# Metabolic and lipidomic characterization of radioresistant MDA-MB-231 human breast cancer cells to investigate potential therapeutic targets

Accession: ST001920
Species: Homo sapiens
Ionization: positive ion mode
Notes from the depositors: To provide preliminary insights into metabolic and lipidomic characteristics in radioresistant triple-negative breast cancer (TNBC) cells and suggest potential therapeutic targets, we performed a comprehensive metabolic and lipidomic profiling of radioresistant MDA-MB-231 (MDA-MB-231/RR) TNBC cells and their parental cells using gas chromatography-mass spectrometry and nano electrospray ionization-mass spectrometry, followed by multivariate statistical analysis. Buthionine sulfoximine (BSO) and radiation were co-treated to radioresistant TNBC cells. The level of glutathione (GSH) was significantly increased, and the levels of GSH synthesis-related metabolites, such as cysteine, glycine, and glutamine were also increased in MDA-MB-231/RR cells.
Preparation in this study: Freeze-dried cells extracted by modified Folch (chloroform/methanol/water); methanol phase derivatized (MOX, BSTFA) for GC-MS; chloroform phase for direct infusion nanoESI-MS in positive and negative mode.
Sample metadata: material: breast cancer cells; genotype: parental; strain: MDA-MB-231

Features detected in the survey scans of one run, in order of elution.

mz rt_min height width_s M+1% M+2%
611.9 0.63 2.7e4 6 - -
1036.3 0.63 2.5e4 9 - -
746.2 0.63 2.3e4 4 - -
612.9 0.63 2.3e4 5 - -
565.1 0.63 1.9e4 15 - -
895.6 0.63 2.8e4 10 - -
577.8 0.63 2.4e4 1 - -
774.2 0.63 2.1e4 2 - -
1044.1 0.63 1.6e4 3 80 -
567.0 0.63 1.6e4 1 - -
759.8 0.63 3.1e4 3 - -
585.0 0.63 2.2e4 11 - -
794.3 0.63 1.9e4 7 - -
615.8 0.63 1.9e4 2 - -
795.7 0.63 1.7e4 2 - -
580.4 0.63 1.7e4 7 - -
1008.8 0.63 2.1e4 1 - -
734.1 0.63 2.1e4 4 - -
642.1 0.63 1.8e4 5 - -
775.8 0.63 1.8e4 1 - -
595.3 0.64 3.1e4 2 - -
806.4 0.64 2.4e4 8 - -
812.5 0.64 2.1e4 10 - -
777.1 0.64 2.0e4 3 - -
613.1 0.64 2.0e4 6 - -
480.6 0.64 1.9e4 3 - -
623.5 0.64 1.8e4 2 - -
793.4 0.64 1.6e4 6 - -
592.9 0.64 3.3e4 10 - -
812.9 0.64 1.9e4 4 68 -
685.5 0.64 1.7e4 2 - -
608.3 0.64 2.3e4 3 - -
614.5 0.64 1.8e4 7 - -
1007.5 0.64 1.8e4 1 - -
677.2 0.64 1.7e4 2 - -
895.2 0.64 1.7e4 3 - -
805.1 0.64 3.1e4 7 - -
768.4 0.64 2.9e4 7 - -
776.5 0.64 2.0e4 4 - -
629.1 0.64 1.8e4 3 - -
1168.3 0.64 1.7e4 7 - -
816.3 0.64 2.3e4 3 - -
835.0 0.64 2.1e4 9 - -
823.5 0.64 1.8e4 4 - -
807.4 0.64 1.8e4 3 - -
731.4 0.64 1.7e4 3 - -
896.0 0.65 2.4e4 3 80 -
579.4 0.65 2.2e4 2 - -
811.2 0.65 1.9e4 5 - -
599.1 0.65 1.7e4 3 - -
680.1 0.65 1.6e4 7 - -
644.5 0.65 1.6e4 2 - -
734.5 0.65 3.2e4 5 55 -
808.6 0.65 3.0e4 6 - -
718.5 0.65 2.8e4 4 - -
772.5 0.65 2.3e4 5 - -
825.0 0.65 2.2e4 9 - -
612.2 0.65 2.0e4 5 - -
813.5 0.65 1.7e4 2 - -
611.3 0.65 2.9e4 2 - -
704.6 0.65 2.5e4 4 49 -
1008.8 0.65 2.4e4 1 - -
792.1 0.65 2.4e4 5 - -
796.6 0.65 2.2e4 6 - -
895.1 0.65 2.2e4 4 - -
631.0 0.65 2.0e4 3 - -
600.8 0.65 1.7e4 2 - -
752.3 0.65 1.7e4 2 - -
585.1 0.65 2.3e4 11 - -
814.7 0.65 2.1e4 4 - -
685.1 0.65 1.8e4 4 - -
817.0 0.65 3.1e4 14 - -
595.5 0.65 2.7e4 4 - -
814.4 0.65 2.3e4 2 - -
822.5 0.65 2.0e4 4 - -
684.3 0.65 1.9e4 1 - -
616.1 0.65 1.6e4 8 - -
564.4 0.66 2.4e4 2 - -
797.4 0.66 1.9e4 7 - -
796.8 0.66 1.9e4 4 - -
1037.8 0.66 1.7e4 2 - -
585.5 0.66 1.7e4 1 - -
820.7 0.66 3.1e4 6 - -
508.8 0.66 2.7e4 3 - -
825.0 0.66 2.4e4 7 - -
794.8 0.66 2.3e4 10 - -
811.7 0.66 2.2e4 1 78 -
577.3 0.66 1.8e4 1 - -
774.6 0.66 2.3e4 6 72 -
584.7 0.66 1.8e4 2 - -
809.6 0.66 1.8e4 11 - -
614.4 0.66 1.7e4 1 - -
703.4 0.66 2.7e4 7 - -
720.0 0.66 2.5e4 1 - -
1034.3 0.66 2.2e4 6 - -
1129.3 0.66 1.8e4 5 - -
598.8 0.66 1.7e4 13 - -
817.5 0.66 3.2e4 8 - -
718.5 0.66 2.6e4 3 - -
758.0 0.66 2.4e4 4 - -
1009.9 0.66 2.4e4 4 - -
563.6 0.66 2.3e4 2 - -
612.3 0.66 2.2e4 6 - -
504.5 0.66 1.8e4 3 - -
613.9 0.66 1.8e4 4 - -
1169.7 0.66 1.8e4 2 - -
585.7 0.66 1.7e4 1 - -
1079.8 0.66 1.6e4 2 - -
746.6 0.67 3.1e4 4 - -
706.5 0.67 2.3e4 9 - -
806.6 0.67 2.2e4 10 - -
686.0 0.67 1.9e4 3 - -
810.7 0.67 1.8e4 2 - -
748.8 0.67 1.7e4 4 - -
752.4 0.67 1.6e4 3 - -
1038.4 0.67 2.5e4 2 - -
685.0 0.67 2.4e4 2 - -
1008.8 0.67 2.3e4 1 - -
595.7 0.67 2.3e4 5 - -
944.0 0.67 2.2e4 3 - -
987.4 0.67 2.0e4 5 - -
1071.0 0.67 1.8e4 5 - -
797.1 0.67 2.5e4 2 - -
808.4 0.67 2.4e4 2 - -
772.6 0.67 2.0e4 9 - -
576.8 0.67 2.7e4 9 - -
762.3 0.67 2.6e4 3 77 -
774.8 0.67 2.6e4 2 - -
917.9 0.67 2.3e4 1 - -
590.7 0.67 2.1e4 2 - -
792.4 0.67 2.0e4 9 - -
684.1 0.67 1.9e4 8 - -
707.6 0.67 1.8e4 9 - -
1070.3 0.67 1.8e4 3 87 -
830.5 0.67 1.7e4 4 - -
504.6 0.67 2.0e4 2 - -
522.4 0.67 2.0e4 7 - -
536.9 0.67 1.7e4 1 - -
647.3 0.67 1.7e4 1 - -
985.3 0.68 2.3e4 7 - -
640.2 0.68 2.0e4 1 - -
798.1 0.68 2.0e4 13 - -
1072.0 0.68 1.7e4 3 - -
592.7 0.68 2.6e4 2 - -
615.0 0.68 2.4e4 10 - -
836.2 0.68 2.0e4 4 - -
580.7 0.68 1.9e4 5 - -
783.0 0.68 1.9e4 5 - -
776.2 0.68 1.8e4 9 - -
1088.1 0.68 1.6e4 4 - -
814.4 0.68 1.6e4 1 - -
826.2 0.68 1.6e4 3 - -
822.6 0.68 2.4e4 1 - -
735.5 0.68 2.2e4 3 - -
670.4 0.68 1.8e4 4 - -
593.9 0.68 2.9e4 7 - -
790.1 0.68 2.8e4 2 - -
775.2 0.68 2.7e4 5 - -
985.6 0.68 2.7e4 1 58 -
813.6 0.68 1.9e4 3 - -
627.4 0.69 2.5e4 3 - -
576.4 0.69 2.2e4 1 - -
632.9 0.69 2.1e4 13 - -
584.6 0.69 1.6e4 1 - -
626.9 0.69 2.6e4 11 - -
822.9 0.69 2.4e4 9 - -
677.0 0.69 2.1e4 5 - -
895.5 0.69 2.1e4 2 - -
769.4 0.69 1.8e4 3 - -
614.4 0.69 1.8e4 7 - -
809.8 0.69 1.6e4 4 - -
1037.1 0.69 1.6e4 2 - -
596.2 0.69 1.8e4 4 - -
611.6 0.69 2.5e4 6 - -
532.2 0.69 2.1e4 3 - -
795.4 0.69 2.0e4 8 - -
825.5 0.69 1.9e4 3 - -
1042.1 0.69 1.8e4 9 - -
821.3 0.69 2.3e4 5 - -
832.2 0.69 2.0e4 7 - -
642.5 0.69 1.9e4 7 49 -
811.5 0.69 1.9e4 4 - -
705.6 0.70 1.8e4 3 - -
834.7 0.70 1.7e4 2 - -
813.2 0.70 1.6e4 5 - -
782.7 0.70 3.1e4 2 - -
799.5 0.70 2.5e4 4 - -
719.6 0.70 2.0e4 6 - -
706.7 0.70 2.0e4 3 - -
623.2 0.70 2.0e4 6 - -
825.4 0.70 2.0e4 2 - -
822.2 0.70 1.9e4 3 - -
748.1 0.70 1.9e4 5 65 -
1041.8 0.70 1.7e4 4 - -
795.1 0.70 1.7e4 4 - -
1014.4 0.70 2.4e4 5 - -
601.0 0.70 1.9e4 6 - -
986.9 0.70 1.8e4 1 - -
735.5 0.70 1.6e4 5 - -
609.7 0.70 2.7e4 3 - -
811.6 0.70 2.1e4 3 - -
895.4 0.71 2.7e4 5 - -
593.6 0.71 2.7e4 8 - -
822.9 0.71 2.4e4 10 - -
834.2 0.71 2.2e4 14 - -
599.2 0.71 2.2e4 5 - -
1035.8 0.71 2.1e4 18 - -
894.9 0.71 1.9e4 6 - -
794.4 0.71 1.7e4 3 - -
1056.0 0.71 1.7e4 3 - -
818.0 0.71 2.7e4 2 - -
615.4 0.71 2.2e4 1 - -
720.0 0.71 2.1e4 1 - -
748.7 0.71 1.7e4 2 - -
1054.4 0.71 1.7e4 2 - -
1087.6 0.71 1.7e4 2 - -
766.4 0.71 1.7e4 6 - -
608.7 0.71 3.5e4 10 - -
748.4 0.71 2.2e4 6 - -
782.5 0.71 3.1e4 6 51 -
896.1 0.71 2.9e4 15 65 -
748.3 0.71 2.8e4 2 - -
608.3 0.71 2.6e4 5 - -
576.3 0.71 2.5e4 4 - -
607.4 0.71 2.4e4 4 - -
532.2 0.71 2.2e4 3 - -
703.9 0.71 1.9e4 2 - -
1157.5 0.71 1.7e4 0 - -
592.8 0.71 3.0e4 8 - -
758.1 0.71 2.4e4 2 - -
799.8 0.71 2.3e4 2 - -
814.2 0.71 1.8e4 3 - -
777.1 0.71 1.7e4 8 - -
611.8 0.72 2.9e4 6 - -
718.5 0.72 2.7e4 5 - -
763.6 0.72 2.4e4 5 - -
590.3 0.72 2.3e4 3 - -
607.2 0.72 2.2e4 3 - -
798.5 0.72 2.2e4 4 - -
704.7 0.72 2.1e4 2 - -
1036.4 0.72 2.1e4 4 - -
721.4 0.72 2.1e4 5 - -
894.5 0.72 1.7e4 5 - -
613.3 0.72 2.4e4 3 - -
797.8 0.72 2.1e4 6 - -
1033.2 0.72 1.8e4 3 - -
628.7 0.72 1.7e4 2 - -
831.5 0.72 1.6e4 1 - -
706.5 0.72 2.4e4 5 - -
832.3 0.72 2.2e4 2 - -
835.0 0.72 2.1e4 2 - -
592.1 0.72 2.0e4 9 - -
687.7 0.72 1.7e4 10 - -
591.8 0.72 1.6e4 5 - -
627.4 0.72 3.5e4 1 - -
746.6 0.72 3.5e4 3 - -
580.0 0.72 2.1e4 5 - -
823.5 0.72 2.1e4 5 - -
623.3 0.72 1.7e4 2 - -
806.5 0.72 1.6e4 4 - -
795.6 0.72 2.5e4 8 - -
684.1 0.72 2.5e4 9 - -
579.4 0.72 2.2e4 5 - -
986.4 0.72 2.0e4 9 - -
597.9 0.72 1.8e4 2 - -
578.3 0.73 3.3e4 5 - -
564.2 0.73 2.6e4 6 - -
744.5 0.73 2.0e4 2 75 -
630.9 0.73 2.0e4 2 - -
769.4 0.73 1.9e4 2 - -
685.8 0.73 1.6e4 5 - -
686.1 0.73 1.6e4 5 - -
985.0 0.73 2.2e4 7 - -
791.1 0.73 1.9e4 10 - -
1037.2 0.73 1.9e4 2 - -
523.3 0.73 1.9e4 2 - -
812.4 0.73 1.8e4 8 - -
1168.5 0.73 1.6e4 9 81 -
1014.0 0.73 2.5e4 8 - -
810.6 0.73 2.4e4 3 - -
776.6 0.73 2.3e4 1 - -
532.1 0.73 2.3e4 9 - -
824.8 0.73 2.2e4 3 - -
643.0 0.73 1.8e4 9 - -
833.7 0.73 2.1e4 4 - -
1060.4 0.73 1.9e4 2 - -
807.9 0.73 1.8e4 3 - -
617.1 0.73 1.7e4 5 - -
480.6 0.73 1.7e4 6 - -
562.5 0.73 1.6e4 3 - -
687.5 0.73 1.6e4 2 - -
817.9 0.73 3.2e4 4 - -
703.5 0.73 2.8e4 5 - -
721.2 0.73 2.6e4 2 38 -
576.3 0.73 2.5e4 8 - -
895.5 0.73 2.4e4 2 - -
796.6 0.73 2.2e4 11 - -
830.8 0.73 1.8e4 6 - -
670.7 0.73 1.6e4 4 - -
1040.6 0.73 1.6e4 2 - -
590.7 0.74 2.1e4 7 - -
757.8 0.74 2.0e4 4 - -
815.8 0.74 2.0e4 2 - -
641.4 0.74 1.8e4 4 - -
641.6 0.74 1.7e4 6 - -
1071.1 0.74 1.7e4 5 - -
1043.7 0.74 1.7e4 3 - -
822.1 0.74 2.4e4 4 - -
809.4 0.74 1.9e4 6 - -
794.5 0.74 1.9e4 11 - -
504.6 0.74 1.7e4 4 - -
735.5 0.74 1.7e4 3 - -
768.7 0.74 1.7e4 1 59 -
1056.3 0.74 1.7e4 7 94 -
508.7 0.74 2.5e4 4 52 -
564.3 0.74 2.4e4 2 - -
704.6 0.74 1.9e4 1 60 -
692.4 0.74 1.8e4 6 - -
615.6 0.74 1.8e4 3 - -
719.6 0.74 1.7e4 3 - -
759.2 0.74 3.0e4 8 - -
835.1 0.74 2.1e4 3 - -
577.8 0.74 2.0e4 4 - -
590.6 0.74 1.8e4 6 - -
719.4 0.74 1.6e4 7 - -
762.7 0.75 3.0e4 2 - -
790.4 0.75 2.3e4 10 - -
834.9 0.75 1.9e4 13 - -
626.2 0.75 1.8e4 2 - -
641.9 0.75 1.7e4 9 - -
1038.1 0.75 1.7e4 9 - -
1040.0 0.75 1.7e4 1 - -
832.8 0.75 2.7e4 13 - -
808.6 0.75 2.6e4 4 - -
616.1 0.75 1.9e4 10 - -
703.4 0.75 1.9e4 9 - -
1015.0 0.75 1.8e4 3 - -
748.6 0.75 1.8e4 1 - -
1072.4 0.75 1.8e4 3 - -
775.2 0.75 1.9e4 1 - -
1168.2 0.75 1.7e4 5 - -
522.7 0.75 1.6e4 14 - -
585.3 0.75 2.2e4 4 - -
793.3 0.75 1.7e4 12 - -
687.2 0.75 1.6e4 3 - -
747.6 0.75 2.2e4 7 - -
537.2 0.75 1.7e4 4 - -
578.4 0.76 3.5e4 11 - -
1014.5 0.76 2.7e4 3 - -
759.4 0.76 2.7e4 2 - -
685.1 0.76 2.1e4 7 - -
809.4 0.76 2.0e4 5 - -
796.8 0.76 1.9e4 2 - -
735.6 0.76 1.8e4 3 - -
1042.5 0.76 1.8e4 2 - -
631.0 0.76 1.9e4 8 - -
598.7 0.76 1.9e4 8 - -
828.5 0.76 1.7e4 3 - -
610.1 0.76 3.1e4 4 - -
1056.7 0.76 1.8e4 3 - -
1040.6 0.76 1.7e4 0 - -
595.9 0.76 2.8e4 8 - -
817.2 0.76 2.8e4 18 - -
704.5 0.76 2.2e4 7 - -
825.5 0.76 2.0e4 4 - -
778.3 0.76 1.9e4 9 - -
632.9 0.76 1.9e4 9 - -
824.4 0.76 1.7e4 3 - -
630.5 0.76 1.7e4 3 - -
576.7 0.76 3.0e4 4 - -
805.5 0.76 2.5e4 3 - -
821.2 0.76 1.9e4 1 - -
811.5 0.76 1.9e4 2 - -
671.5 0.76 1.8e4 1 - -
1009.4 0.77 3.2e4 10 - -
746.7 0.77 2.4e4 1 - -
783.4 0.77 2.3e4 4 - -
564.3 0.77 1.9e4 1 - -
769.4 0.77 1.7e4 9 - -
607.2 0.77 1.9e4 1 - -
775.4 0.77 1.8e4 5 - -
800.1 0.77 3.5e4 4 - -
896.0 0.77 2.4e4 3 - -
825.1 0.77 2.2e4 6 - -
1169.2 0.77 2.1e4 8 - -
758.1 0.77 3.3e4 4 - -
706.5 0.77 2.5e4 5 - -
579.8 0.77 2.3e4 6 - -
774.5 0.77 2.1e4 9 - -
808.1 0.77 1.7e4 2 - -
1071.9 0.77 1.7e4 4 - -
795.8 0.77 2.6e4 2 - -
832.0 0.77 2.4e4 3 - -
624.9 0.77 2.1e4 8 - -
598.5 0.77 1.7e4 1 - -
680.3 0.77 1.7e4 2 - -
794.8 0.77 1.6e4 1 - -
821.0 0.78 3.0e4 10 - -
762.5 0.78 2.6e4 5 - -
625.0 0.78 2.1e4 11 - -
